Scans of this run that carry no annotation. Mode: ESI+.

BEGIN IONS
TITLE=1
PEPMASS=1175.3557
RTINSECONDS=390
784.577 100
785.588 36
758.570 30
808.583 26
782.570 20
806.564 20
807.571 18
1175.354 14
184.074 11
759.571 11
END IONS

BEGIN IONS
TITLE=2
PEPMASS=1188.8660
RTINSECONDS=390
784.584 100
785.585 69
808.579 58
809.584 27
807.563 24
806.566 17
1188.863 13
184.074 10
786.588 10
END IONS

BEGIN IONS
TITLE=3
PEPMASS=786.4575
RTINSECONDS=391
184.075 100
185.078 49
186.079 24
784.070 15
125.002 6
END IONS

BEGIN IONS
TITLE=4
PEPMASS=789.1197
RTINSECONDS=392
184.074 100
186.078 40
185.078 38
731.605 33
786.591 18
784.584 17
187.082 11
774.593 10
772.575 9
775.597 8
END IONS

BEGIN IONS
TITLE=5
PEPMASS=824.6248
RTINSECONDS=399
766.575 100
184.074 22
END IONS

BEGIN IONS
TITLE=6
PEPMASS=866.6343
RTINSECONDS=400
808.584 100
184.074 11
END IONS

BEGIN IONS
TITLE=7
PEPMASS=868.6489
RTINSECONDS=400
810.598 100
868.650 17
184.074 11
END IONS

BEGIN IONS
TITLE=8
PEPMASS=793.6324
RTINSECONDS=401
184.074 100
735.570 44
185.077 17
652.533 11
791.045 5
734.567 4
760.582 4
END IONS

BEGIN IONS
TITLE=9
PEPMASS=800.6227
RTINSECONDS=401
742.571 100
184.074 32
185.077 4
772.579 3
END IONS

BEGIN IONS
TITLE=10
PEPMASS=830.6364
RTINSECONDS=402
772.580 100
184.073 15
647.498 3
END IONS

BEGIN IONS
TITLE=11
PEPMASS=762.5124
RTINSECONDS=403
184.074 100
185.077 55
186.078 29
760.148 14
125.000 6
86.098 3
END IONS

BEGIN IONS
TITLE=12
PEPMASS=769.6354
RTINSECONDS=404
760.583 100
761.587 95
184.074 72
185.077 13
762.589 8
628.535 6
END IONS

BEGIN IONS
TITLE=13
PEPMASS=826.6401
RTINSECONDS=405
768.589 100
826.635 24
184.074 16
766.595 4
END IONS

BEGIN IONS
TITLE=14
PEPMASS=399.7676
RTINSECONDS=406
321.210 100
399.773 21
295.195 14
339.220 13
163.017 5
322.213 5
125.002 3
END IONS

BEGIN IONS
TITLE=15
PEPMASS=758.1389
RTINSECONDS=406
184.073 100
185.075 5
END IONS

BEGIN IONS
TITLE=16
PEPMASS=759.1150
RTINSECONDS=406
184.073 100
185.076 13
END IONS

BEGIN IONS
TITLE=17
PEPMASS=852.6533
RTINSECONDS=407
794.603 100
852.653 14
184.073 12
END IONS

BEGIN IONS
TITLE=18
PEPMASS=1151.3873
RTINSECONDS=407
782.563 100
760.580 83
783.565 11
761.584 10
723.493 6
184.073 5
END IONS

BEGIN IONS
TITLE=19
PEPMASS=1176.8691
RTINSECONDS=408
760.585 100
1176.856 68
834.598 43
782.570 20
761.579 16
783.563 12
798.592 11
184.073 9
810.596 6
832.581 6
END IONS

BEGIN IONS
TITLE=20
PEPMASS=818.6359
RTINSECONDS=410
760.582 100
184.074 18
END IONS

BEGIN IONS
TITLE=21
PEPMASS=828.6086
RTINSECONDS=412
828.611 100
770.602 23
184.073 19
811.601 1
END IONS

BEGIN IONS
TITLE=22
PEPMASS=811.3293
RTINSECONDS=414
184.074 100
185.077 30
809.001 15
125.001 8
184.963 4
86.099 3
END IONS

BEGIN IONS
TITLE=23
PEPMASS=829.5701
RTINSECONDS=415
184.074 100
771.604 62
526.332 13
811.695 9
506.358 9
810.617 8
687.426 7
506.377 7
185.082 7
811.653 6
END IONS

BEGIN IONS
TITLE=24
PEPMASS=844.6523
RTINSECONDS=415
786.598 100
844.649 17
184.074 14
END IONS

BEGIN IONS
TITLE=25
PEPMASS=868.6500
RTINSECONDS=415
810.598 100
868.644 18
184.074 11
END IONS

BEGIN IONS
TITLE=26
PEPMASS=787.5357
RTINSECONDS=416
184.074 100
185.077 37
785.077 23
125.001 11
184.964 7
525.373 6
184.852 5
524.369 5
86.099 5
604.532 4
END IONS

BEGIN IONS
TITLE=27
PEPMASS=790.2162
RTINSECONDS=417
184.074 100
185.078 42
186.079 35
787.599 14
605.548 9
187.082 7
125.001 3
END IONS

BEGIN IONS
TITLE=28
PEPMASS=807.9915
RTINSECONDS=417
787.597 100
786.596 82
184.074 57
788.603 30
749.506 21
625.516 17
185.078 6
603.527 5
END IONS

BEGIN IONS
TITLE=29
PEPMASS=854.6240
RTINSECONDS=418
854.621 100
796.617 20
184.074 16
810.596 4
END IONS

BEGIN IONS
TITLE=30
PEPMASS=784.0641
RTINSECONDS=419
184.073 100
185.076 6
END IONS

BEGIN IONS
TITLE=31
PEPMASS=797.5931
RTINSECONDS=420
184.074 100
786.598 80
185.076 13
749.505 13
625.513 10
787.601 7
795.066 5
END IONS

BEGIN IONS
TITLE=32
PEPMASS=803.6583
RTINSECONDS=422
745.593 100
803.652 90
184.074 29
744.587 7
743.576 5
END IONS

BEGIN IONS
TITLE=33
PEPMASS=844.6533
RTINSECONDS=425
786.597 100
844.647 17
184.074 12
END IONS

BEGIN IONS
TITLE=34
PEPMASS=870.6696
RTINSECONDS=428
812.612 100
870.665 14
184.074 10
END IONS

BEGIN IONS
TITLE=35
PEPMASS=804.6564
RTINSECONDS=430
746.603 100
804.652 16
184.073 14
END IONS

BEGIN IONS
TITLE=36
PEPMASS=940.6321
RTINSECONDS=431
746.603 100
940.625 30
184.073 10
389.063 4
END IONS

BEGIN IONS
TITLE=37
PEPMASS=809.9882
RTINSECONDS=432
184.072 100
626.520 11
750.546 10
750.504 10
626.573 8
784.580 7
785.593 5
762.608 4
185.076 4
808.008 4
END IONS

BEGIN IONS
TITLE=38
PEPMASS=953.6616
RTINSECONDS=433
759.635 100
953.656 23
184.072 16
END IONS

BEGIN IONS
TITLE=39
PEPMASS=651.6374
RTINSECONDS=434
534.522 100
264.268 36
552.535 25
651.638 17
516.512 9
282.280 5
252.271 3
END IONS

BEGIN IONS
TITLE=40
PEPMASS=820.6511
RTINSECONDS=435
762.598 100
184.074 18
END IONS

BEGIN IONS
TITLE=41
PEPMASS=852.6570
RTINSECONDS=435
794.603 100
852.650 27
184.073 13
END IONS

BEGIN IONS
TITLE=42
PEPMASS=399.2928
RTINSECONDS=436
338.975 100
256.961 66
390.287 64
199.068 50
162.949 50
390.301 30
381.332 29
279.028 27
299.161 24
382.373 20
END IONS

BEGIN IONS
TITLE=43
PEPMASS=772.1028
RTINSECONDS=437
184.074 100
762.599 9
759.627 5
185.076 4
763.603 4
630.557 4
631.558 4
END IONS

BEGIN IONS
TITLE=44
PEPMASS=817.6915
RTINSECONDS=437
759.635 100
817.680 46
184.074 29
759.557 8
END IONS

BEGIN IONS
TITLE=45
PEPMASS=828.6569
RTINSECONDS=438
770.604 100
184.074 14
END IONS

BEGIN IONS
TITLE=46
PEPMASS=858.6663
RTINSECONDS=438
800.615 100
184.074 11
END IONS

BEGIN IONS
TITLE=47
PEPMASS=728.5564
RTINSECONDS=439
728.555 100
337.275 35
392.290 18
339.290 16
587.538 16
390.277 7
579.529 5
307.303 3
460.288 2
294.318 2
END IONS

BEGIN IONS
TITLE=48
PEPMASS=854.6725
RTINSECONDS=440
796.618 100
854.670 15
184.074 12
END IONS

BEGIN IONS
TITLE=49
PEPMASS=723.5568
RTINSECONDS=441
582.542 100
723.558 74
580.535 27
581.540 22
END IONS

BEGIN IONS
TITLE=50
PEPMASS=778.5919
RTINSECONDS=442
387.290 100
637.553 48
392.292 46
361.274 13
418.305 10
510.296 7
760.562 5
389.305 4
307.299 4
579.534 4
END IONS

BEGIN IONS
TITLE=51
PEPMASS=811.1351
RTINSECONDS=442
184.074 100
793.651 9
809.061 5
125.000 3
END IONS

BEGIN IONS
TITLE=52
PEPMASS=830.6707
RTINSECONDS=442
772.619 100
830.668 22
184.073 14
END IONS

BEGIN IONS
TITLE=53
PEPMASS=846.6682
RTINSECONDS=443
788.612 100
184.074 14
END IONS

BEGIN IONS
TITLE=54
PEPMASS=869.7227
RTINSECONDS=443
811.664 100
184.073 19
869.715 15
END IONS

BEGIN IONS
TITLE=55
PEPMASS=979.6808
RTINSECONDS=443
785.650 100
979.678 17
184.074 14
END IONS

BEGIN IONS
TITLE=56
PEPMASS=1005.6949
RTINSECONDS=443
811.663 100
1005.691 20
184.073 13
811.582 4
END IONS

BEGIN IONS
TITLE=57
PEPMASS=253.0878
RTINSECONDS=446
195.037 100
116.969 71
59.063 41
253.091 9
134.978 7
END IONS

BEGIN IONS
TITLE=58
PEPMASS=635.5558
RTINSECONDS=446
600.506 100
618.517 43
338.277 17
337.273 15
340.293 13
339.288 12
336.261 7
335.257 6
END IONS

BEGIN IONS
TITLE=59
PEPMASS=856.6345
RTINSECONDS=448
856.643 100
798.633 85
184.073 18
796.640 3
END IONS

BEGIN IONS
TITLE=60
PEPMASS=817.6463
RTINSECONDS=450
817.644 100
759.572 24
184.074 16
185.077 3
186.080 1
758.586 1
758.545 1
814.613 1
796.620 1
812.617 1
END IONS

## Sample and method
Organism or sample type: Homo sapiens
Clinical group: healthy control
Material: fasted plasma
Method: positive mode QTOF
Data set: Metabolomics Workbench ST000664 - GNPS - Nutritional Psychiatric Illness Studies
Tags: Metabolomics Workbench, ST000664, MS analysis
